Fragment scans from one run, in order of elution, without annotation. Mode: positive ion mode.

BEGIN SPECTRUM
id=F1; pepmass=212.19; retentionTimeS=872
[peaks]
[68.98:122]
[71.84:176]
[83.05:53]
[86.12:17]
[212.21:999]
END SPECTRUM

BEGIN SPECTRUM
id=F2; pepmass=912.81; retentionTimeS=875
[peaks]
[449.39:203]
[461.33:90]
[621.57:64]
[639.52:184]
[657.53:817]
[675.50:403]
[742.55:999]
[765.58:72]
[783.52:117]
[791.68:75]
[809.64:270]
[827.66:331]
[845.66:68]
[894.76:164]
END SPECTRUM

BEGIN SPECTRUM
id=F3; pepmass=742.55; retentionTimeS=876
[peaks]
[349.25:23]
[429.37:37]
[443.58:32]
[447.29:35]
[449.41:295]
[461.39:181]
[531.28:39]
[613.58:21]
[621.66:32]
[639.61:235]
[657.49:999]
[675.47:700]
END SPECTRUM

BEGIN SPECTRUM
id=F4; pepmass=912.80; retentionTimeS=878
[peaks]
[449.39:194]
[461.47:87]
[621.45:43]
[639.61:150]
[657.57:714]
[675.53:447]
[742.55:999]
[765.61:62]
[783.64:87]
[791.78:49]
[809.63:252]
[827.72:395]
[845.76:114]
[894.64:151]
END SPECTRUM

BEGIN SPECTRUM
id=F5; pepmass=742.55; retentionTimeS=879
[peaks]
[264.99:28]
[349.24:53]
[389.46:21]
[425.36:30]
[429.27:38]
[443.44:43]
[447.55:26]
[449.31:330]
[461.35:143]
[513.28:41]
[621.70:53]
[639.42:143]
[657.50:999]
[675.52:695]
END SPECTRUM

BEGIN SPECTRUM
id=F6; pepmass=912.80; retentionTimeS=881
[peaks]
[449.42:196]
[461.44:97]
[613.51:43]
[621.58:50]
[639.53:180]
[657.60:775]
[675.55:418]
[742.55:999]
[765.74:63]
[783.59:103]
[809.74:284]
[827.62:417]
[845.67:64]
[894.68:132]
END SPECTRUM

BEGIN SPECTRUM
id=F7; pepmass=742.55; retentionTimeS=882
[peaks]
[349.21:25]
[449.44:280]
[461.32:102]
[531.44:24]
[577.84:21]
[595.84:22]
[621.49:55]
[639.60:189]
[657.53:999]
[675.51:558]
[689.79:33]
END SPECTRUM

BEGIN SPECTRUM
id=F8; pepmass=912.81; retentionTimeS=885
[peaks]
[449.43:237]
[461.45:92]
[613.55:47]
[621.54:62]
[639.48:156]
[657.50:771]
[675.48:463]
[742.64:999]
[783.59:100]
[791.65:54]
[809.69:302]
[827.71:371]
[845.59:100]
[894.68:130]
END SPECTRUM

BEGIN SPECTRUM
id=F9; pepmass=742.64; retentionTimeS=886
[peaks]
[349.34:24]
[425.62:31]
[431.43:25]
[443.38:29]
[449.38:359]
[461.50:164]
[515.36:28]
[595.60:30]
[621.52:42]
[639.53:231]
[657.56:999]
[675.48:683]
[689.44:26]
[693.51:50]
END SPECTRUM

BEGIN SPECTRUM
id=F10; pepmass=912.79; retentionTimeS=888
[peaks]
[443.39:41]
[449.30:221]
[461.46:88]
[621.58:51]
[639.63:135]
[657.58:670]
[675.53:456]
[742.55:999]
[765.69:65]
[783.56:109]
[809.59:280]
[827.77:346]
[845.63:91]
[894.63:142]
END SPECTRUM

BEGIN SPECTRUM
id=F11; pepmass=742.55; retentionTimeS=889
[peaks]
[405.33:21]
[429.51:21]
[447.48:30]
[449.40:332]
[461.37:204]
[531.45:39]
[621.58:56]
[639.41:163]
[657.54:999]
[675.55:719]
[693.43:28]
END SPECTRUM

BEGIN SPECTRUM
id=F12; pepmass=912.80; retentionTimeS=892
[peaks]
[449.34:172]
[461.43:91]
[621.58:56]
[631.51:48]
[639.55:142]
[657.53:693]
[675.50:369]
[742.62:999]
[783.51:83]
[791.61:48]
[809.74:242]
[827.62:313]
[845.72:79]
[894.83:106]
END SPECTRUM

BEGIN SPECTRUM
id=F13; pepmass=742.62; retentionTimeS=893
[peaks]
[405.56:28]
[429.42:26]
[447.45:37]
[449.42:267]
[461.39:94]
[531.47:24]
[613.56:32]
[621.46:36]
[639.55:141]
[657.50:999]
[675.49:482]
[693.52:49]
END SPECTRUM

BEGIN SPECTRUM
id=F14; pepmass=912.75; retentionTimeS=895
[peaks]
[449.37:172]
[461.45:100]
[613.51:56]
[621.53:58]
[639.55:174]
[657.56:687]
[675.53:396]
[742.61:999]
[765.56:53]
[783.57:65]
[809.71:220]
[827.58:326]
[845.63:92]
[894.63:101]
END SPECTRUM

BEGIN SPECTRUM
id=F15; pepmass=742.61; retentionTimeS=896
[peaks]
[349.26:30]
[429.48:60]
[443.39:26]
[449.41:255]
[461.43:169]
[531.38:28]
[621.64:55]
[639.64:242]
[657.59:999]
[675.46:739]
[693.35:31]
END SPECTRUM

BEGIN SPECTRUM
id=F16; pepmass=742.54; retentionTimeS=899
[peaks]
[349.25:24]
[407.31:31]
[443.20:22]
[449.42:229]
[461.53:136]
[621.61:63]
[639.47:163]
[657.60:999]
[675.53:536]
[693.80:23]
END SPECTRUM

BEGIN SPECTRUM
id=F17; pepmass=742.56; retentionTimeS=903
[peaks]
[407.25:20]
[429.58:31]
[443.46:44]
[447.40:28]
[449.37:302]
[461.33:136]
[621.59:65]
[639.60:175]
[657.57:999]
[675.54:562]
[689.67:29]
[693.62:23]
END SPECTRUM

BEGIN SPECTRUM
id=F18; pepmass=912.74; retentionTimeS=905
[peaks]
[449.39:210]
[461.34:122]
[613.57:37]
[621.65:38]
[631.63:50]
[639.54:188]
[657.62:772]
[675.43:440]
[742.51:999]
[783.65:102]
[809.64:315]
[827.69:392]
[845.76:90]
[894.75:127]
END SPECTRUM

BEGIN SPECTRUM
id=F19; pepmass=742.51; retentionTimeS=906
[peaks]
[406.97:31]
[407.57:44]
[447.42:38]
[449.48:273]
[461.49:90]
[531.35:37]
[621.56:69]
[639.66:175]
[657.49:999]
[675.56:580]
[693.49:45]
END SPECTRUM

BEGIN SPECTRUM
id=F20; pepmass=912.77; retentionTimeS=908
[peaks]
[449.30:197]
[461.41:91]
[613.53:47]
[621.58:49]
[631.62:45]
[639.51:163]
[657.59:698]
[675.46:367]
[742.62:999]
[783.63:97]
[809.62:258]
[827.69:328]
[845.62:78]
[894.69:115]
END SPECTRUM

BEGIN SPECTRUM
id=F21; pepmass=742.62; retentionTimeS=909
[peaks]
[349.28:41]
[399.55:20]
[407.56:28]
[431.01:24]
[443.53:28]
[449.39:272]
[461.42:103]
[515.44:26]
[531.18:22]
[621.50:36]
[639.58:166]
[657.66:999]
[675.54:480]
END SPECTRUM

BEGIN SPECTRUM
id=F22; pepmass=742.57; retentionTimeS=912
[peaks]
[407.49:21]
[443.27:54]
[449.40:206]
[461.44:159]
[513.31:33]
[531.45:51]
[621.67:88]
[639.58:206]
[657.56:999]
[675.56:638]
[693.50:22]
END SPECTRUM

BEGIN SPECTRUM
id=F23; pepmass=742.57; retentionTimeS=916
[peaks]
[447.42:43]
[449.30:282]
[461.39:110]
[513.43:25]
[531.35:38]
[621.43:41]
[639.59:182]
[657.55:999]
[675.50:559]
END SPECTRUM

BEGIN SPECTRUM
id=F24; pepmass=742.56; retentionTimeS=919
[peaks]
[349.35:28]
[429.37:21]
[443.50:25]
[447.60:36]
[449.33:297]
[461.45:166]
[621.49:43]
[639.57:207]
[657.60:999]
[675.54:464]
[689.48:24]
END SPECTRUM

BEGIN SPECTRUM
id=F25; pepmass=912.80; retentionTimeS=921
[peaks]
[449.33:188]
[461.43:90]
[621.54:66]
[639.46:192]
[657.54:699]
[675.52:422]
[742.53:999]
[765.64:76]
[783.55:109]
[791.59:61]
[809.71:282]
[827.68:381]
[845.68:81]
[894.71:127]
END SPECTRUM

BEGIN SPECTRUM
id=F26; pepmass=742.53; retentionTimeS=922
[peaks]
[443.45:26]
[449.35:218]
[461.35:126]
[531.44:50]
[621.57:37]
[639.07:40]
[639.72:147]
[657.59:999]
[675.57:506]
[689.57:23]
[693.59:59]
[724.55:26]
END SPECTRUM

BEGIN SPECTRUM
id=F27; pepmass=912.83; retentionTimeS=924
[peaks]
[449.29:198]
[461.47:74]
[621.57:56]
[639.54:148]
[657.49:766]
[675.47:363]
[742.65:999]
[765.54:69]
[783.69:82]
[791.59:54]
[809.63:225]
[827.63:310]
[845.68:100]
[894.72:134]
END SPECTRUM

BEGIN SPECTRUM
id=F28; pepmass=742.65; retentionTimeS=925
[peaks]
[443.48:38]
[449.32:338]
[461.45:169]
[531.38:29]
[621.50:47]
[639.53:204]
[657.56:999]
[675.48:638]
[693.50:66]
END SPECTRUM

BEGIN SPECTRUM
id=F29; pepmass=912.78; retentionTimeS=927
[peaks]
[449.46:190]
[461.41:90]
[613.61:49]
[621.64:50]
[631.49:52]
[639.46:171]
[657.60:760]
[675.47:412]
[742.56:999]
[783.64:79]
[809.74:220]
[827.64:343]
[845.71:108]
[894.57:134]
END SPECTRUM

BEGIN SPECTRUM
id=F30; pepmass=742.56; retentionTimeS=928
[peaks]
[349.37:26]
[449.32:231]
[461.35:140]
[515.38:30]
[531.37:24]
[595.76:22]
[621.61:47]
[639.48:192]
[657.60:999]
[675.48:648]
[693.45:36]
END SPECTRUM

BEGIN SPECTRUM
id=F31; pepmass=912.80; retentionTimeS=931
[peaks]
[449.38:200]
[461.42:88]
[613.57:41]
[639.62:164]
[657.52:761]
[675.52:386]
[742.54:999]
[765.64:50]
[783.66:100]
[791.77:66]
[809.69:241]
[827.64:331]
[845.65:70]
[894.72:123]
END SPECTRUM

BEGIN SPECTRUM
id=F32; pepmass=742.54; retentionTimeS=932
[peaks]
[407.42:36]
[449.36:295]
[461.38:235]
[531.21:26]
[621.51:26]
[639.60:183]
[657.61:999]
[675.52:539]
[693.56:28]
END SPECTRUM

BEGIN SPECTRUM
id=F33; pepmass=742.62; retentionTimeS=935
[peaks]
[349.45:42]
[443.44:25]
[449.38:290]
[461.30:201]
[469.46:20]
[513.48:21]
[531.39:44]
[621.51:64]
[639.47:250]
[657.60:999]
[675.51:557]
[693.29:27]
END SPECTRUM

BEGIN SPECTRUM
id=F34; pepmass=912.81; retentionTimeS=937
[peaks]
[449.37:214]
[461.37:107]
[613.60:49]
[639.59:169]
[657.57:823]
[675.55:448]
[742.54:999]
[765.62:51]
[783.62:103]
[791.67:50]
[809.63:310]
[827.71:368]
[845.78:90]
[894.68:147]
END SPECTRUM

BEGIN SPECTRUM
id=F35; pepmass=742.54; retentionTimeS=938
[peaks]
[405.33:24]
[443.28:24]
[447.45:29]
[449.40:339]
[461.52:129]
[530.90:23]
[595.67:21]
[621.60:25]
[639.47:187]
[657.61:999]
[675.51:548]
END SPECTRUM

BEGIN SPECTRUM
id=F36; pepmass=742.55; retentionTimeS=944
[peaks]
[389.42:23]
[447.34:26]
[449.39:304]
[461.37:127]
[531.51:28]
[577.65:24]
[603.67:23]
[621.66:34]
[639.61:116]
[657.61:999]
[675.48:571]
END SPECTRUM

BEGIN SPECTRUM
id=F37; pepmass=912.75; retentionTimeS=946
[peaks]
[449.35:187]
[461.39:95]
[613.67:52]
[621.61:60]
[639.49:179]
[657.59:688]
[675.59:466]
[742.67:999]
[783.58:81]
[791.66:61]
[809.67:255]
[827.72:360]
[845.64:100]
[894.73:160]
END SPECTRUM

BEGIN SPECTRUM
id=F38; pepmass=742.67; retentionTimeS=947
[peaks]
[389.19:36]
[449.34:205]
[461.46:195]
[595.78:46]
[603.61:21]
[621.67:40]
[639.58:200]
[657.57:999]
[675.61:626]
END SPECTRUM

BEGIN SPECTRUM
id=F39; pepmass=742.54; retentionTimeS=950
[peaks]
[265.31:24]
[443.38:36]
[449.27:209]
[461.42:85]
[515.60:31]
[531.26:53]
[603.71:24]
[621.55:37]
[639.61:174]
[657.50:999]
[675.56:482]
END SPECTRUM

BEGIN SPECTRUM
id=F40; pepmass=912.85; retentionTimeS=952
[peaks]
[449.31:166]
[461.47:89]
[613.62:57]
[621.60:58]
[639.63:140]
[657.48:717]
[675.63:398]
[742.56:999]
[783.55:73]
[791.63:65]
[809.69:281]
[827.62:300]
[845.66:91]
[894.67:142]
END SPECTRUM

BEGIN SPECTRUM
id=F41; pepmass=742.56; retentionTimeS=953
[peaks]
[349.28:30]
[443.59:24]
[449.41:299]
[461.44:124]
[531.19:20]
[621.64:37]
[639.57:148]
[657.53:999]
[675.53:449]
[689.66:20]
[693.63:27]
[707.26:24]
END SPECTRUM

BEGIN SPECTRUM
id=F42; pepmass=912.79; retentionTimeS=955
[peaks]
[449.33:174]
[461.43:115]
[613.64:35]
[621.62:58]
[639.58:201]
[657.60:677]
[675.45:403]
[742.58:999]
[765.64:56]
[783.67:75]
[809.75:281]
[827.67:398]
[845.73:99]
[894.75:138]
END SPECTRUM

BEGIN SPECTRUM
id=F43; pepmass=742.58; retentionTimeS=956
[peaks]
[349.38:23]
[429.44:31]
[431.48:26]
[447.26:36]
[449.34:339]
[461.35:123]
[531.46:43]
[613.74:24]
[621.39:61]
[639.55:192]
[657.59:999]
[675.58:649]
[693.66:39]
[724.60:27]
END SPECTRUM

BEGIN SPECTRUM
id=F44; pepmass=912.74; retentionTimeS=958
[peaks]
[449.40:178]
[461.48:106]
[621.47:87]
[631.46:55]
[639.61:165]
[657.61:761]
[675.57:407]
[742.66:999]
[765.74:61]
[783.47:67]
[809.76:269]
[827.67:325]
[845.67:100]
[894.60:132]
END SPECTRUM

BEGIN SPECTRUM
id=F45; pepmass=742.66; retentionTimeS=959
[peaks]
[447.43:32]
[449.45:268]
[461.42:177]
[513.44:25]
[515.49:44]
[531.39:40]
[621.45:27]
[639.54:197]
[657.56:999]
[675.56:570]
[693.67:52]
END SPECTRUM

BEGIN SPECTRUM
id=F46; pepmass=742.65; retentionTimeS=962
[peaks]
[389.42:21]
[447.32:32]
[449.43:355]
[461.56:117]
[515.50:20]
[621.51:79]
[639.65:178]
[657.60:999]
[674.86:42]
[675.48:565]
[693.56:66]
END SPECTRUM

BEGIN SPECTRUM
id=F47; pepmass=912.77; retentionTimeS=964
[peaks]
[449.36:193]
[461.41:116]
[613.60:65]
[631.46:52]
[639.57:150]
[657.51:655]
[675.54:412]
[742.55:999]
[765.72:54]
[783.67:52]
[809.72:260]
[827.63:333]
[845.74:72]
[894.67:164]
END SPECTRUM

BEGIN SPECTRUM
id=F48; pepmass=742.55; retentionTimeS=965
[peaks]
[407.40:30]
[447.26:31]
[449.30:221]
[461.40:111]
[531.20:61]
[621.47:51]
[639.57:234]
[657.48:999]
[675.51:645]
[693.53:43]
END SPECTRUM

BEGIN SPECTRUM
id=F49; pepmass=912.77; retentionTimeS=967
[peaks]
[443.35:55]
[449.31:240]
[461.44:74]
[621.45:90]
[639.49:195]
[657.57:815]
[675.53:458]
[742.54:999]
[783.54:99]
[791.63:62]
[809.71:320]
[827.71:411]
[845.54:100]
[894.59:114]
END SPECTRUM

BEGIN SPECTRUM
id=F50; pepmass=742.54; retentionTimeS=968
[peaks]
[349.32:52]
[429.38:21]
[443.34:27]
[449.42:256]
[461.41:173]
[531.22:33]
[621.61:48]
[639.57:243]
[657.54:999]
[675.55:744]
[689.25:22]
[693.63:28]
[724.51:21]
END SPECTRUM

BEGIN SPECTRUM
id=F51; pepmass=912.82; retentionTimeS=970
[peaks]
[449.35:229]
[461.34:84]
[613.55:46]
[621.50:56]
[631.43:48]
[639.52:125]
[657.58:752]
[675.48:444]
[742.58:999]
[783.51:112]
[809.65:237]
[827.64:321]
[845.72:93]
[894.80:119]
END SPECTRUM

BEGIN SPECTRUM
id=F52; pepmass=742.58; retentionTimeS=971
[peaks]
[275.14:21]
[349.23:22]
[363.58:25]
[407.35:47]
[443.34:40]
[447.44:28]
[449.37:277]
[461.46:165]
[531.29:56]
[621.52:53]
[639.56:231]
[657.47:999]
[675.48:637]
[689.67:23]
END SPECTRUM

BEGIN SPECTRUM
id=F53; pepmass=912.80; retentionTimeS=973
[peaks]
[449.42:151]
[461.44:78]
[621.60:56]
[639.52:145]
[657.48:701]
[675.49:412]
[742.62:999]
[765.58:63]
[783.66:72]
[791.70:51]
[809.66:274]
[827.66:369]
[845.69:87]
[894.75:121]
END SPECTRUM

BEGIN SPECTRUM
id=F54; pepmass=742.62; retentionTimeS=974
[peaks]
[449.36:295]
[461.44:156]
[515.62:20]
[531.23:30]
[621.50:21]
[639.56:145]
[657.59:999]
[675.53:582]
[693.41:49]
END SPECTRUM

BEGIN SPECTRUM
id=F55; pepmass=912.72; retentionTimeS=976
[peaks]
[449.43:209]
[461.45:74]
[613.60:66]
[621.51:75]
[639.51:190]
[657.51:791]
[675.56:519]
[742.57:999]
[783.57:83]
[791.72:54]
[809.64:309]
[827.67:349]
[845.74:56]
[894.62:128]
END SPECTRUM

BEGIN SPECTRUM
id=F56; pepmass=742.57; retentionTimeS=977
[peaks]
[407.47:42]
[449.34:329]
[461.41:100]
[531.23:32]
[595.50:23]
[621.55:47]
[639.64:183]
[657.55:999]
[675.50:657]
[689.54:20]
[693.77:25]
END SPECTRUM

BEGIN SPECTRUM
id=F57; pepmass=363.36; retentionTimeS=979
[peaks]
[104.86:49]
[112.97:24]
[169.04:135]
[176.99:389]
[195.07:29]
[240.99:999]
[273.13:24]
[291.20:125]
[345.19:161]
END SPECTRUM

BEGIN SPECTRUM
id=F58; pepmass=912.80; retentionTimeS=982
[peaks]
[449.30:182]
[461.48:85]
[621.62:44]
[639.51:147]
[657.53:703]
[675.46:393]
[742.53:999]
[765.66:68]
[783.63:83]
[791.75:44]
[809.63:235]
[827.73:356]
[845.59:84]
[894.75:121]
END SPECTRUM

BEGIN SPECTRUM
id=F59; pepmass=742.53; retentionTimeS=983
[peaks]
[449.37:294]
[461.50:104]
[531.30:25]
[613.63:25]
[621.46:54]
[639.49:235]
[657.56:999]
[675.54:475]
[693.39:49]
END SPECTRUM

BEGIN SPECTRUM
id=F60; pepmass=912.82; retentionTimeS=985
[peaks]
[449.39:162]
[461.45:80]
[613.59:40]
[621.62:55]
[639.57:141]
[657.59:669]
[675.44:431]
[742.57:999]
[783.61:66]
[791.68:63]
[809.65:271]
[827.59:336]
[845.71:88]
[894.81:96]
END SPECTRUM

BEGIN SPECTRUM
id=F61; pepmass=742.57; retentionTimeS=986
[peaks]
[349.24:33]
[429.47:23]
[449.34:311]
[461.41:161]
[531.34:39]
[621.55:54]
[639.55:172]
[657.57:999]
[675.50:670]
[693.52:32]
END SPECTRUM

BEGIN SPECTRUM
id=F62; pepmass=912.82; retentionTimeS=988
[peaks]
[449.32:227]
[461.46:74]
[613.67:49]
[621.58:56]
[639.56:164]
[657.49:729]
[675.48:370]
[742.56:999]
[783.59:50]
[791.58:53]
[809.64:323]
[827.61:336]
[845.58:74]
[894.74:149]
END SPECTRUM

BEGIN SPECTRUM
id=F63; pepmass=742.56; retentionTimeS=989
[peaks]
[407.29:25]
[443.31:35]
[447.35:51]
[449.40:310]
[461.45:156]
[531.32:24]
[595.55:50]
[613.49:27]
[621.55:40]
[639.44:155]
[657.58:999]
[675.54:766]
[689.34:29]
[693.71:48]
END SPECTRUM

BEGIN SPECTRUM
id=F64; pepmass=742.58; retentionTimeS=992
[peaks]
[349.33:23]
[407.53:50]
[425.10:24]
[443.44:39]
[447.59:39]
[449.44:268]
[461.41:154]
[531.52:72]
[621.57:72]
[639.63:130]
[657.58:999]
[674.99:48]
[675.60:612]
[693.27:23]
END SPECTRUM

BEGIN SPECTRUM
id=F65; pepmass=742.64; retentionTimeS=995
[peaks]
[389.45:27]
[443.31:30]
[447.39:29]
[449.42:340]
[461.47:146]
[481.43:25]
[515.30:21]
[531.29:34]
[595.47:21]
[621.60:68]
[639.60:239]
[657.55:999]
[675.47:592]
END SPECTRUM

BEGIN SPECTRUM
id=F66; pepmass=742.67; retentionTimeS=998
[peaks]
[349.05:27]
[429.52:31]
[443.51:26]
[449.39:243]
[461.34:153]
[533.26:21]
[621.53:52]
[639.51:219]
[657.60:999]
[675.42:561]
[724.39:21]
END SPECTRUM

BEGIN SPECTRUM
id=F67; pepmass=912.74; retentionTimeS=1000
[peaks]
[449.35:176]
[461.39:101]
[621.54:61]
[639.58:143]
[657.50:635]
[675.55:396]
[742.57:999]
[765.66:63]
[783.56:85]
[791.64:54]
[809.70:236]
[827.68:295]
[845.76:91]
[894.72:112]
END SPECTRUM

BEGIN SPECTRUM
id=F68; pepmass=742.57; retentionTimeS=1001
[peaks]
[349.28:27]
[407.39:31]
[431.51:22]
[447.41:30]
[449.40:184]
[461.35:190]
[533.46:30]
[621.63:63]
[639.52:182]
[657.56:999]
[675.51:626]
[693.66:37]
END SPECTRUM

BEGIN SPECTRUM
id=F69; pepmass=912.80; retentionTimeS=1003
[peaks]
[449.29:162]
[461.44:99]
[631.51:62]
[639.61:173]
[657.50:705]
[675.44:419]
[742.57:999]
[765.46:59]
[783.69:73]
[791.65:52]
[809.61:241]
[827.71:325]
[845.55:98]
[894.69:113]
END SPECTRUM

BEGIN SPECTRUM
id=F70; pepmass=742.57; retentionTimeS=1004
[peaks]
[443.55:30]
[447.45:28]
[449.44:279]
[461.46:158]
[515.45:28]
[531.32:45]
[533.19:25]
[595.53:29]
[613.45:41]
[621.61:87]
[639.47:261]
[657.52:999]
[675.38:599]
[693.65:71]
END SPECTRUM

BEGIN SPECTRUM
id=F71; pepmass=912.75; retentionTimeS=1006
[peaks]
[449.43:179]
[461.48:87]
[613.56:51]
[621.53:54]
[631.57:56]
[639.48:135]
[657.53:673]
[675.49:493]
[742.64:999]
[783.55:83]
[809.68:298]
[827.63:339]
[845.71:80]
[894.66:150]
END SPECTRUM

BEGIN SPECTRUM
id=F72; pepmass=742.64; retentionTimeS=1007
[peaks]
[447.33:44]
[449.42:269]
[461.50:140]
[613.66:24]
[621.71:22]
[639.58:201]
[657.58:999]
[675.56:501]
[693.64:66]
END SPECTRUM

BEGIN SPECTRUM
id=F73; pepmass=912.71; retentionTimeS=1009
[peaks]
[449.43:223]
[461.42:96]
[531.33:38]
[639.62:208]
[657.48:774]
[675.56:488]
[742.63:999]
[765.50:68]
[783.60:84]
[791.62:44]
[809.68:263]
[827.70:409]
[845.55:70]
[894.72:121]
END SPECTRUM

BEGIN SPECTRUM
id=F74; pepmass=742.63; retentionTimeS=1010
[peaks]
[387.31:22]
[407.51:24]
[429.46:31]
[447.21:29]
[449.43:243]
[461.37:141]
[531.33:45]
[621.49:20]
[639.53:212]
[657.59:999]
[675.45:644]
END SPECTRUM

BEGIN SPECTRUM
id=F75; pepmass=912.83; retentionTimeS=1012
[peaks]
[449.29:203]
[461.38:96]
[621.57:56]
[631.53:40]
[639.64:158]
[657.60:772]
[675.56:463]
[742.57:999]
[765.69:57]
[783.62:91]
[809.65:256]
[827.77:342]
[845.62:85]
[894.67:152]
END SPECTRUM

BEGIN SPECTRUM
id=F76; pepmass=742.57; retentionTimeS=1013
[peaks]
[349.27:44]
[387.27:25]
[447.25:48]
[449.36:284]
[461.45:233]
[515.23:48]
[531.37:45]
[621.60:107]
[639.53:209]
[657.48:999]
[675.45:572]
[693.61:62]
END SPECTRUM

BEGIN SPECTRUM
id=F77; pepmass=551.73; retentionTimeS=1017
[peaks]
[165.06:282]
[198.77:176]
[207.16:113]
[221.33:999]
[239.28:697]
[253.15:218]
[281.45:166]
[295.29:174]
[297.39:485]
[298.66:333]
[425.49:107]
[465.48:116]
[532.62:110]
[533.49:126]
END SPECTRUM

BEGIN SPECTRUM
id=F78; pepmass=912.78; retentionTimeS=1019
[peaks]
[449.32:194]
[461.47:87]
[613.57:61]
[621.62:58]
[639.59:203]
[657.47:760]
[675.54:491]
[742.64:999]
[783.57:74]
[791.65:59]
[809.74:278]
[827.59:377]
[845.82:80]
[894.65:143]
END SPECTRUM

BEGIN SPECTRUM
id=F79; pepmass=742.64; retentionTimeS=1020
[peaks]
[349.41:22]
[447.38:58]
[449.44:222]
[461.47:160]
[621.59:98]
[639.53:187]
[657.53:999]
[675.48:575]
[724.57:35]
END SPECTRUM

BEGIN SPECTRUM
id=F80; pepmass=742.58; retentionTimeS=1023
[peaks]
[349.37:26]
[389.29:32]
[443.55:39]
[447.42:21]
[449.37:270]
[461.45:124]
[481.48:26]
[531.16:28]
[621.56:49]
[639.54:220]
[657.55:999]
[675.57:602]
[693.60:44]
END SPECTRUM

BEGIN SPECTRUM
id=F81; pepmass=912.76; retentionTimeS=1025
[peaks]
[449.35:179]
[461.45:67]
[631.57:54]
[639.49:189]
[657.60:814]
[675.48:411]
[742.56:999]
[765.59:67]
[783.73:85]
[791.78:46]
[809.77:276]
[827.64:397]
[845.72:88]
[894.61:170]
END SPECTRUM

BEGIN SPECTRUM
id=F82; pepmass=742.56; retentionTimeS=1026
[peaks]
[321.18:33]
[349.24:34]
[449.40:187]
[461.42:130]
[531.30:22]
[621.52:39]
[639.68:145]
[657.60:999]
[675.54:454]
[693.58:42]
END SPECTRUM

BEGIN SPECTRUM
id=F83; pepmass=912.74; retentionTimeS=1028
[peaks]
[449.43:206]
[461.39:92]
[613.48:53]
[631.54:47]
[639.53:167]
[657.55:774]
[675.45:458]
[742.58:999]
[765.65:61]
[783.63:117]
[809.65:285]
[827.63:408]
[845.76:68]
[894.69:99]
END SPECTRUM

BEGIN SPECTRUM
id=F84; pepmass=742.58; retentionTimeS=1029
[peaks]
[349.30:33]
[389.22:50]
[405.31:35]
[429.60:26]
[443.34:44]
[447.50:39]
[449.45:168]
[461.43:126]
[595.55:26]
[613.82:27]
[621.66:32]
[639.50:174]
[657.59:999]
[675.52:628]
END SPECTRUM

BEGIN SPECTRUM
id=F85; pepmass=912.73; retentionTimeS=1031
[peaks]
[449.43:244]
[461.43:98]
[613.56:64]
[621.59:53]
[639.50:167]
[657.51:701]
[675.46:480]
[742.58:999]
[765.57:57]
[783.62:96]
[809.66:295]
[827.66:360]
[845.67:95]
[894.57:153]
END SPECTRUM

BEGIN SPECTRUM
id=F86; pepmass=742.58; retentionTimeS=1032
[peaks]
[429.44:59]
[443.39:23]
[449.36:286]
[461.48:142]
[515.31:22]
[531.27:37]
[621.53:60]
[639.64:236]
[657.52:999]
[675.61:697]
[693.53:59]
END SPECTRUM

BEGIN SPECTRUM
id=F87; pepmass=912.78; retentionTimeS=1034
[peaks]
[449.38:185]
[461.46:81]
[621.38:52]
[639.60:151]
[657.52:673]
[675.52:421]
[742.55:999]
[765.59:67]
[783.57:85]
[791.60:49]
[809.71:249]
[827.76:321]
[845.62:80]
[894.75:128]
END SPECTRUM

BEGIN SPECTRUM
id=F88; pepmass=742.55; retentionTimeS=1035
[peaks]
[349.18:35]
[405.45:28]
[443.31:21]
[449.36:262]
[461.44:149]
[621.57:45]
[638.97:25]
[639.57:210]
[657.46:999]
[675.49:618]
[693.59:27]
END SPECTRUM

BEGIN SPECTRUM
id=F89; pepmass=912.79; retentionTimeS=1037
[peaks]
[449.42:163]
[461.44:75]
[621.53:50]
[631.51:41]
[639.51:175]
[657.51:636]
[675.48:422]
[742.60:999]
[765.65:62]
[783.55:82]
[809.67:283]
[827.71:333]
[845.63:80]
[894.64:95]
END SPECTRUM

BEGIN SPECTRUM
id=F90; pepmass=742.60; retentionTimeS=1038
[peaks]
[429.36:26]
[449.48:212]
[461.45:120]
[513.58:24]
[533.28:28]
[595.54:21]
[621.52:62]
[639.58:130]
[657.53:999]
[675.59:511]
[693.62:30]
END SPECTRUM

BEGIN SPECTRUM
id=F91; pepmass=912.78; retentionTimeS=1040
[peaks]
[449.36:197]
[461.31:88]
[621.64:57]
[639.52:178]
[657.51:674]
[675.53:432]
[742.57:999]
[765.61:45]
[783.63:66]
[791.74:47]
[809.72:267]
[827.63:366]
[845.70:111]
[894.62:124]
END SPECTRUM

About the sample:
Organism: Celastrus orbiculatus
Mass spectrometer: Thermo LTQ
Data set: 20200424 Celastrace orbiculatus CBNU
MassIVE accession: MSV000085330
